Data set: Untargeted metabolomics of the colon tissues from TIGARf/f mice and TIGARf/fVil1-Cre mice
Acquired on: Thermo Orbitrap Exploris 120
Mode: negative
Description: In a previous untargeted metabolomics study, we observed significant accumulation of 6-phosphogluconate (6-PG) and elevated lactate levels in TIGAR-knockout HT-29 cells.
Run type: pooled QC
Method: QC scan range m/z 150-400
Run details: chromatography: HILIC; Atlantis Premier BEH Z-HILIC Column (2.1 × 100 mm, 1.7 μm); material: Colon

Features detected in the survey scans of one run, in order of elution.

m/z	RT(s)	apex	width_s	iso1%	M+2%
155.0826	294	3.4e3	21	-	-
375.1784	294	3.4e3	22	-	-
163.0372	294	6.4e3	13	-	-
272.0921	295	4.8e3	11	-	-
286.0601	295	4.3e3	6	-	-
344.9576	295	4.3e3	40	-	-
315.9295	295	3.3e3	5	-	-
204.0695	295	7.5e3	14	-	-
168.9812	295	1.0e4	15	-	-
197.0455	295	3.6e3	10	-	-
367.9526	295	3.4e3	26	-	-
161.0105	295	3.2e3	5	-	-
243.1795	295	3.2e3	48	-	-
156.0190	296	6.5e3	11	-	-
360.9889	296	4.0e3	30	-	-
184.9843	296	1.1e4	12	-	-
384.9969	296	5.2e3	14	-	-
169.0016	296	4.3e3	12	-	-
173.0346	296	3.6e3	13	-	-
217.0207	296	3.3e3	5	-	-
381.0087	296	2.7e4	69	-	-
180.0665	296	4.4e3	205	-	-
168.0779	296	3.2e3	5	-	-
256.0915	297	1.4e4	4	-	-
231.0690	297	9.2e3	12	-	-
174.0297	297	3.3e3	14	-	-
174.0884	297	2.3e4	3	-	-
216.0819	297	1.1e4	5	-	-
259.0660	297	1.0e4	4	-	-
217.0660	297	9.6e3	5	-	-
229.0644	297	5.1e3	16	-	-
232.0468	297	3.7e3	2	-	-
192.9813	297	3.7e3	21	-	-
196.0704	297	3.8e3	4	-	-
338.0946	297	3.8e3	3	-	-
222.9522	298	1.4e4	56	-	-
265.9869	298	4.7e3	59	-	-
316.9785	298	3.3e3	5	-	-
378.0970	298	2.4e4	3	17	-
302.9167	298	1.1e4	39	-	-
215.0561	298	3.9e3	23	-	-
301.9806	299	1.7e4	39	-	-
168.9805	299	1.1e4	16	-	-
243.0271	299	4.5e3	3	-	-
169.0019	300	3.9e3	11	-	-
347.9893	301	3.6e3	33	-	-
298.0236	302	4.5e3	14	-	-
295.2278	302	3.4e3	14	-	-
197.1182	303	3.3e3	29	-	-
236.0305	303	1.7e4	3	-	-
318.0334	303	1.3e4	3	-	-
274.0042	303	1.1e4	3	-	-
381.0281	303	1.1e4	2	-	-
312.0167	303	8.7e3	2	-	-
354.0094	303	6.0e3	2	-	-
215.0458	303	4.9e3	2	-	-
256.9807	303	4.9e3	2	-	-
314.9397	303	4.6e3	3	-	-
298.2469	303	3.4e3	18	-	-
392.1046	304	4.1e3	3	-	-
158.9102	304	3.5e3	49	-	-
176.0353	304	3.3e3	10	-	-
237.9731	304	3.3e3	5	-	-
324.0936	304	1.6e4	4	-	-
310.1019	304	1.1e4	3	-	-
365.0312	305	3.9e3	38	-	-
336.9099	305	3.2e3	8	-	-
332.9348	306	4.9e3	40	-	-
217.0661	306	1.1e4	6	-	-
230.0849	306	4.5e3	6	-	-
184.9843	306	1.1e4	8	-	-
239.1151	306	8.1e3	4	-	-
229.0645	306	5.0e3	13	-	-
207.0462	306	3.9e3	13	-	-
159.0188	306	3.5e3	6	-	-
303.0327	307	6.6e3	2	-	-
151.0262	307	5.1e3	173	-	-
151.0513	307	3.2e3	8	-	-
230.9969	307	1.3e4	2	-	-
368.9759	307	4.4e3	97	-	-
262.9760	307	3.4e3	6	-	-
173.0345	307	3.2e3	4	-	-
229.1445	308	3.6e3	33	-	-
168.0779	308	3.3e3	19	-	-
359.9531	308	1.2e4	33	-	-
224.9792	308	4.5e3	13	-	-
162.0422	308	3.9e3	11	-	-
162.9824	308	3.5e3	6	-	-
295.2278	308	3.3e3	8	-	-
338.9368	308	3.3e3	9	-	-
297.2799	308	3.1e3	8	-	-
228.9690	309	1.6e4	39	-	-
154.0510	309	3.5e3	5	-	-
249.9558	309	4.1e3	38	-	-
174.0298	309	3.8e3	6	-	-
228.0182	309	3.7e3	3	-	-
246.9812	309	2.4e4	39	-	-
285.9500	309	6.1e3	39	-	-
154.9962	309	4.1e3	31	-	-
268.9594	309	3.8e3	12	-	-
389.2903	309	3.7e3	3	-	-
316.9787	309	3.5e3	7	-	-
384.9970	310	5.3e3	9	-	-
216.0819	310	1.0e4	5	-	-
188.9855	310	4.6e3	13	-	-
235.9790	310	3.6e3	8	-	-
155.0237	310	3.4e3	6	-	-
204.0000	311	3.5e3	24	-	-
215.0562	312	4.0e3	18	-	-
314.9687	312	3.4e3	13	-	-
272.0884	312	2.6e4	5	-	-
267.0722	312	2.1e4	5	-	-
288.0659	312	1.4e4	4	-	-
254.0782	312	1.0e4	5	-	-
386.0164	312	8.1e3	5	-	-
160.0074	312	3.7e3	5	-	-
162.0195	312	3.4e3	25	-	-
388.0133	312	3.2e3	4	-	-
356.9783	313	2.1e4	39	-	-
344.0315	313	7.0e3	4	-	-
366.0137	313	6.4e3	5	-	-
179.0460	313	4.2e3	11	-	-
282.9481	313	5.1e3	17	-	-
350.8599	313	4.6e3	28	-	-
233.9242	313	3.9e3	32	-	-
378.9760	314	2.8e4	4	-	-
214.9703	314	2.0e4	4	-	-
299.9478	314	1.8e4	4	-	-
381.9504	314	1.3e4	4	-	-
272.9289	314	1.1e4	4	-	-
192.9884	314	8.4e3	4	-	-
195.9629	314	6.3e3	2	-	-
312.9471	314	5.9e3	3	-	-
394.9495	314	3.8e3	2	-	-
286.9738	314	4.0e3	12	-	-
354.9313	314	4.0e3	2	-	-
168.9805	315	1.4e4	13	-	-
216.0820	315	1.0e4	4	-	-
364.9606	315	5.5e3	9	-	-
200.9451	315	4.4e3	32	-	-
159.0663	315	3.8e3	22	-	-
336.8983	315	3.7e3	44	-	-
362.9277	315	3.4e3	13	-	-
274.9761	315	1.8e4	39	-	-
340.0579	315	1.2e4	3	-	-
282.9577	315	1.1e4	42	-	-
172.0503	315	4.9e3	15	-	-
250.9317	315	3.6e3	34	-	-
277.9508	316	7.5e3	32	-	-
167.0462	316	3.6e3	68	-	-
285.9322	316	3.4e3	26	-	-
155.0237	316	3.2e3	4	-	-
157.0508	316	3.2e3	8	-	-
172.0979	317	3.6e3	10	-	-
282.0383	318	1.6e4	3	-	-
321.1305	318	6.7e3	4	-	-
266.9089	318	5.3e3	26	-	-
195.0509	319	2.1e4	20	-	-
204.0045	319	1.9e4	3	-	-
310.9635	319	1.4e4	4	-	-
309.9864	319	1.3e4	4	-	-
372.0258	319	1.2e4	4	-	-
399.0368	319	1.2e4	3	-	-
316.8901	319	1.2e4	7	-	-
261.9866	319	1.1e4	3	-	-
390.9928	319	1.1e4	2	-	-
238.9126	319	9.6e3	5	-	-
173.0456	319	9.5e3	16	-	-
241.9603	319	8.5e3	3	-	-
195.9295	319	6.9e3	6	-	-
387.9997	319	6.5e3	3	-	-
228.0491	319	5.8e3	3	-	-
203.0562	319	4.8e3	20	-	-
312.9609	319	4.4e3	3	-	-
177.0408	319	4.3e3	14	-	-
228.0183	319	3.7e3	23	-	-
288.9496	319	3.6e3	5	-	-
294.0652	319	3.6e3	30	-	-
155.0826	319	3.4e3	115	-	-
283.9447	319	3.2e3	3	-	-
298.1295	319	2.7e4	5	17	-
165.9602	319	2.7e4	2	-	-
184.0018	319	2.6e4	3	-	-
176.8952	319	2.5e4	7	-	-
304.9790	319	2.5e4	5	19	-
161.9136	319	2.5e4	7	-	-
337.9830	319	2.4e4	3	-	-
353.0263	319	2.3e4	2	-	-
245.9712	319	2.1e4	2	-	-
268.9793	319	1.8e4	3	-	-
208.0203	319	1.8e4	3	-	-
348.0073	319	1.7e4	3	-	-
331.0568	319	1.6e4	2	-	-
218.9422	319	1.4e4	4	-	-
287.9861	319	1.2e4	3	-	-
331.0443	319	1.2e4	2	-	-
290.0339	319	1.2e4	3	-	-
383.1066	319	1.1e4	9	-	-
246.9883	319	1.0e4	3	-	-
391.9888	319	9.2e3	4	-	-
301.9879	319	8.6e3	3	-	-
280.0052	319	8.3e3	3	-	-
246.9974	319	8.1e3	2	-	-
228.0364	319	8.0e3	3	-	-
243.9762	319	7.8e3	3	-	-
328.9926	319	7.1e3	2	-	-
309.9687	319	6.8e3	4	-	-
152.0541	319	6.6e3	2	-	-
310.0395	319	5.6e3	3	-	-
213.9969	319	5.6e3	6	-	-
315.8935	319	4.9e3	4	-	-
262.9844	319	4.6e3	2	-	-
386.9638	319	4.6e3	4	-	-
206.0016	319	4.5e3	2	-	-
226.8302	319	4.3e3	18	-	-
173.0091	319	4.0e3	9	-	-
268.0027	319	3.8e3	2	-	-
215.0230	319	3.5e3	3	-	-
317.1395	319	3.4e3	35	-	-
385.9583	319	3.4e3	2	-	-
350.8959	319	3.4e3	10	-	-
218.0823	319	3.2e3	16	-	-
389.9908	320	2.4e4	3	-	-
201.0711	320	2.1e4	5	-	-
290.0234	320	1.9e4	4	-	-
168.9819	320	1.3e4	6	-	-
330.9969	320	1.1e4	3	-	-
350.9816	320	1.0e4	4	-	-
383.9891	320	6.7e3	3	-	-
237.9521	320	6.1e3	28	-	-
392.9644	320	5.9e3	3	-	-
182.9967	320	5.0e3	4	-	-
378.1532	320	4.8e3	14	-	-
284.9195	320	4.6e3	13	-	-
241.1809	320	4.3e3	57	-	-
280.0286	320	4.3e3	6	-	-
162.0421	320	4.1e3	3	-	-
170.9967	320	4.1e3	18	-	-
275.9973	320	3.8e3	3	-	-
177.8953	320	3.3e3	11	-	-
394.9632	320	3.2e3	3	-	-
301.0653	321	2.3e4	3	-	-
323.0470	321	2.1e4	3	-	-
361.0023	321	9.8e3	2	-	-
291.0635	321	3.7e3	28	-	-
176.0577	321	3.4e3	39	-	-
293.9738	322	1.8e4	8	-	-
307.1144	322	1.6e4	3	-	-
287.0497	322	1.5e4	4	-	-
229.9982	322	1.3e4	7	-	-
323.9673	322	1.1e4	5	-	-
213.9679	322	9.5e3	7	-	-
296.9481	322	7.7e3	7	34	-
295.9707	322	6.9e3	7	-	-
378.9509	322	6.3e3	6	-	-
167.0362	322	5.0e3	8	-	-
331.0135	322	2.8e4	5	-	-
251.9891	322	1.6e4	7	-	-
309.0315	322	1.3e4	4	-	-
312.0012	322	1.2e4	6	-	-
225.0993	322	7.0e3	3	-	-
333.9920	322	6.3e3	6	-	-
346.9867	322	4.7e3	3	-	-
256.9341	322	4.6e3	22	-	-
314.9762	322	4.0e3	3	-	-
375.9761	323	1.2e4	6	-	-
394.0039	323	7.7e3	8	-	-
274.1046	323	7.0e3	2	-	-
287.9712	323	4.7e3	6	-	-
274.9616	323	4.4e3	23	-	-
377.9735	323	4.2e3	6	-	-
358.0101	323	4.1e3	6	-	-
280.1040	323	3.8e3	4	-	-
276.0076	324	7.3e3	6	-	-
336.9667	324	3.5e3	5	-	-
369.9739	324	3.4e3	6	-	-
360.9884	324	3.3e3	21	-	-
182.9213	324	3.2e3	7	-	-
285.9500	324	4.6e3	20	-	-
265.9872	324	4.2e3	21	-	-
216.9919	324	3.9e3	20	-	-
298.2469	324	3.2e3	16	-	-
308.0996	324	3.1e3	14	-	-
282.9751	325	1.5e4	23	-	-
200.0565	325	1.2e4	4	-	-
156.0666	325	3.6e3	9	-	-
372.9509	325	3.3e3	7	-	-
377.1131	325	8.3e3	3	-	-
224.0227	326	1.7e4	23	-	-
249.9664	326	1.5e4	13	-	-
193.0353	326	1.4e4	8	-	-
278.0129	326	1.1e4	8	-	-
383.9833	326	4.9e3	21	-	-
258.9313	326	4.6e3	23	-	-
207.0461	326	3.2e3	12	-	-
201.9500	326	1.1e4	22	-	-
163.8964	326	6.3e3	96	-	-
289.0492	326	4.5e3	22	-	-
203.9815	326	4.1e3	13	-	-
194.9555	327	4.5e3	24	-	-
305.8910	327	3.9e3	23	-	-
270.2156	327	3.7e3	73	-	-
362.9813	327	2.0e4	24	-	-
170.0459	327	1.4e4	3	-	-
334.1255	327	1.0e4	5	-	-
239.0342	327	6.1e3	3	-	-
261.0161	327	5.0e3	3	-	-
291.0074	327	4.7e3	24	-	-
209.0043	328	5.2e3	6	-	-
204.9244	328	4.6e3	20	-	-
351.1189	328	4.2e3	3	-	-
249.0354	328	3.9e3	3	-	-
182.0432	329	2.7e4	3	-	-
264.0464	329	2.0e4	3	-	-
310.9721	329	4.4e3	20	-	-
278.0257	329	2.0e4	3	-	-
156.0302	329	1.3e4	2	-	-
280.9998	329	1.0e4	2	-	-
267.0209	329	7.5e3	3	-	-
167.0323	329	5.0e3	6	-	-
203.9471	329	3.8e3	21	-	-
374.9916	329	3.5e3	14	-	-
248.9864	329	3.1e3	11	-	-
231.9435	330	7.7e3	23	-	-
306.0264	330	2.5e4	24	-	-
228.9691	330	1.2e4	23	-	-
272.0885	330	1.2e4	3	-	-
226.8011	330	4.4e3	56	-	-
178.8152	330	3.2e3	4	-	-
162.0195	330	3.2e3	13	-	-
382.1000	331	1.5e4	3	-	-
301.9803	331	1.2e4	22	-	-
200.9725	331	9.5e3	23	-	-
181.0142	331	8.6e3	12	-	-
217.0157	331	4.6e3	6	-	-
198.1581	331	3.7e3	91	-	-
153.9922	331	3.6e3	7	-	-
249.9558	331	3.4e3	21	-	-
168.9818	331	1.8e4	9	-	-
346.0548	331	3.7e3	4	-	-
359.9682	332	2.9e4	3	-	-
303.0075	332	2.6e4	3	-	-
255.9839	332	2.4e4	3	-	-
253.0098	332	1.9e4	3	-	-
201.9969	332	1.3e4	2	-	-
332.9499	332	1.3e4	3	-	-
372.9677	332	1.1e4	3	-	-
277.9657	332	1.1e4	3	-	-
250.9463	332	7.7e3	3	-	-
192.9884	332	7.6e3	3	-	-
362.9427	332	7.6e3	3	-	-
290.9654	332	4.3e3	3	-	-
310.9019	332	4.2e3	20	-	-
214.0709	332	3.2e3	5	-	-
258.0383	332	1.5e4	3	-	-
223.9788	332	1.3e4	2	-	-
385.0099	332	1.2e4	3	-	-
305.9817	332	1.1e4	3	-	-
280.0203	332	5.3e3	2	-	-
336.8983	332	5.0e3	22	-	-
318.9798	332	3.5e3	19	-	-
264.0159	332	3.2e3	15	-	-
211.0009	333	9.7e3	4	-	-
313.0217	333	4.0e3	20	-	-
304.1148	333	3.5e3	2	-	-
282.0383	334	2.1e4	3	-	-
229.0118	334	1.8e4	3	-	-
302.5335	334	1.3e4	2	-	-
384.9966	334	9.0e3	9	-	-
248.9990	334	5.1e3	3	-	-
391.0032	334	3.3e3	11	-	-
176.9102	334	3.2e3	2	-	-
181.9472	335	6.9e3	4	-	-
226.9979	335	5.3e3	22	-	-
285.0259	335	3.3e3	9	-	-
283.9529	335	1.2e4	22	-	-
328.9678	335	6.2e3	5	-	-
304.9399	335	5.9e3	26	-	-
199.0015	335	5.5e3	3	-	-
217.0156	335	4.7e3	10	-	-
169.0265	335	4.7e3	8	-	-
385.0246	335	4.1e3	2	-	-
229.1445	335	3.5e3	12	-	-
299.1329	335	3.2e3	5	-	-
314.9685	336	4.2e3	15	-	-
344.9576	336	3.7e3	23	-	-
281.9819	336	3.5e3	22	-	-
151.0513	336	3.3e3	18	-	-
274.1044	336	7.2e3	3	-	-
309.0011	336	3.2e3	17	-	-
168.9818	337	2.2e4	14	-	-
156.0191	337	6.2e3	3	-	-
229.0645	337	4.6e3	2	-	-
188.9854	337	4.3e3	5	-	-
172.0503	337	4.0e3	10	-	-
230.0848	337	3.3e3	3	-	-
359.9531	337	1.3e4	21	-	-
216.0819	337	1.1e4	5	-	-
277.9508	337	8.1e3	22	-	-
365.9550	337	5.9e3	21	-	-
